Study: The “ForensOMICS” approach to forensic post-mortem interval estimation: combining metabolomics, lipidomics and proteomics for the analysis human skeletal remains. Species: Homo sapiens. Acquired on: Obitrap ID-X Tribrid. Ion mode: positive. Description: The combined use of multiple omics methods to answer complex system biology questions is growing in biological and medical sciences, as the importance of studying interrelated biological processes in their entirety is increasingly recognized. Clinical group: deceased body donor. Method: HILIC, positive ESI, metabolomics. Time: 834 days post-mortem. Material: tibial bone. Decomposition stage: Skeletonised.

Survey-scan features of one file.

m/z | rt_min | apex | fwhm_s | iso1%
295.1337 | 2.60 | 1.3e5 | 7 | -
518.3159 | 2.60 | 1.2e5 | 4 | -
353.1809 | 2.60 | 1.2e5 | 5 | -
341.2173 | 2.60 | 1.2e5 | 3 | -
230.1491 | 2.60 | 1.1e5 | 4 | -
296.1597 | 2.60 | 1.1e5 | 2 | -
351.1646 | 2.60 | 1.1e5 | 3 | -
185.0914 | 2.60 | 1.1e5 | 17 | -
125.0705 | 2.60 | 1.1e5 | 4 | -
167.1173 | 2.60 | 1.0e5 | 4 | -
329.1808 | 2.60 | 1.0e5 | 4 | -
156.1014 | 2.60 | 1.0e5 | 4 | -
156.0650 | 2.60 | 1.0e5 | 4 | -
381.1750 | 2.60 | 9.4e4 | 3 | -
366.1628 | 2.60 | 9.3e4 | 4 | -
382.2192 | 2.60 | 8.8e4 | 4 | -
253.1270 | 2.60 | 8.7e4 | 3 | -
132.1014 | 2.60 | 8.5e4 | 6 | -
186.2208 | 2.60 | 7.2e4 | 5 | -
212.1275 | 2.60 | 7.1e4 | 5 | -
339.2016 | 2.60 | 6.9e4 | 5 | -
401.2387 | 2.60 | 6.3e4 | 9 | -
252.1221 | 2.61 | 2.7e5 | 4 | -
200.2365 | 2.61 | 2.7e5 | 4 | -
244.1534 | 2.61 | 2.7e5 | 4 | -
211.1434 | 2.61 | 2.5e5 | 3 | -
328.2319 | 2.61 | 2.3e5 | 5 | -
356.3516 | 2.61 | 2.1e5 | 3 | -
169.0965 | 2.61 | 2.0e5 | 4 | -
172.0962 | 2.61 | 1.8e5 | 4 | -
226.1428 | 2.61 | 1.7e5 | 4 | -
268.1281 | 2.61 | 1.4e5 | 4 | -
456.2440 | 2.61 | 1.4e5 | 5 | -
367.1966 | 2.61 | 1.3e5 | 4 | -
278.1471 | 2.61 | 1.1e5 | 3 | -
186.1119 | 2.61 | 1.0e5 | 4 | -
270.1805 | 2.61 | 9.4e4 | 3 | -
833.5268 | 2.61 | 9.1e4 | 3 | -
357.3466 | 2.62 | 2.3e5 | 2 | -
272.2575 | 2.62 | 2.3e5 | 3 | -
266.1105 | 2.62 | 2.1e5 | 3 | -
128.0701 | 2.62 | 2.0e5 | 4 | -
312.1906 | 2.62 | 1.9e5 | 4 | -
219.1735 | 2.62 | 1.9e5 | 4 | -
308.1208 | 2.62 | 1.8e5 | 4 | -
242.1126 | 2.62 | 1.6e5 | 2 | -
155.0809 | 2.62 | 1.6e5 | 4 | -
213.1226 | 2.62 | 1.5e5 | 6 | -
229.1538 | 2.62 | 1.4e5 | 4 | -
558.4153 | 2.62 | 1.4e5 | 16 | -
310.1252 | 2.62 | 1.3e5 | 6 | -
372.2588 | 2.62 | 1.3e5 | 3 | -
215.1018 | 2.62 | 1.2e5 | 5 | -
238.1428 | 2.62 | 1.1e5 | 3 | -
343.1966 | 2.62 | 9.8e4 | 4 | -
155.1173 | 2.62 | 9.4e4 | 3 | -
312.1196 | 2.62 | 9.3e4 | 3 | -
364.1847 | 2.62 | 8.9e4 | 6 | -
459.2795 | 2.62 | 8.8e4 | 4 | -
181.0965 | 2.62 | 6.9e4 | 4 | -
292.1267 | 2.62 | 6.1e4 | 8 | -
525.2864 | 2.63 | 2.8e5 | 5 | -
333.2526 | 2.63 | 2.2e5 | 3 | -
409.1822 | 2.63 | 2.2e5 | 3 | -
363.1638 | 2.63 | 1.8e5 | 5 | -
141.0653 | 2.63 | 1.7e5 | 3 | -
241.1829 | 2.63 | 1.7e5 | 3 | -
111.0548 | 2.63 | 1.5e5 | 5 | -
284.1230 | 2.63 | 1.4e5 | 4 | -
330.3355 | 2.63 | 1.3e5 | 3 | -
793.4780 | 2.63 | 1.3e5 | 4 | -
177.1016 | 2.63 | 1.3e5 | 3 | -
174.1118 | 2.63 | 1.3e5 | 5 | -
569.3085 | 2.63 | 1.2e5 | 5 | -
453.2089 | 2.63 | 1.2e5 | 4 | -
371.1919 | 2.63 | 1.2e5 | 5 | -
152.0701 | 2.63 | 1.2e5 | 8 | -
353.2174 | 2.63 | 1.2e5 | 2 | -
142.0857 | 2.63 | 1.2e5 | 4 | -
306.2417 | 2.63 | 1.0e5 | 4 | -
339.1652 | 2.63 | 7.6e4 | 3 | -
233.0777 | 2.64 | 2.1e5 | 4 | -
107.0698 | 2.64 | 1.2e5 | 3 | -
809.4951 | 2.64 | 1.2e5 | 6 | -
337.1839 | 2.64 | 7.2e4 | 3 | -
129.1017 | 2.65 | 1.1e5 | 5 | -
392.7482 | 2.66 | 3.5e5 | 3 | 34
290.2680 | 2.66 | 3.5e5 | 3 | -
146.0595 | 2.66 | 2.8e5 | 3 | -
115.0861 | 2.66 | 2.0e5 | 5 | -
553.7237 | 2.66 | 1.3e5 | 7 | -
621.7687 | 2.66 | 1.2e5 | 5 | -
166.0857 | 2.66 | 1.1e5 | 6 | -
400.2543 | 2.66 | 9.8e4 | 5 | -
705.0100 | 2.66 | 9.8e4 | 4 | -
294.1051 | 2.66 | 7.6e4 | 4 | -
636.4446 | 2.66 | 6.9e4 | 6 | -
281.2214 | 2.66 | 5.9e4 | 3 | -
393.1744 | 2.66 | 5.5e4 | 3 | -
818.0059 | 2.67 | 3.2e5 | 3 | 27
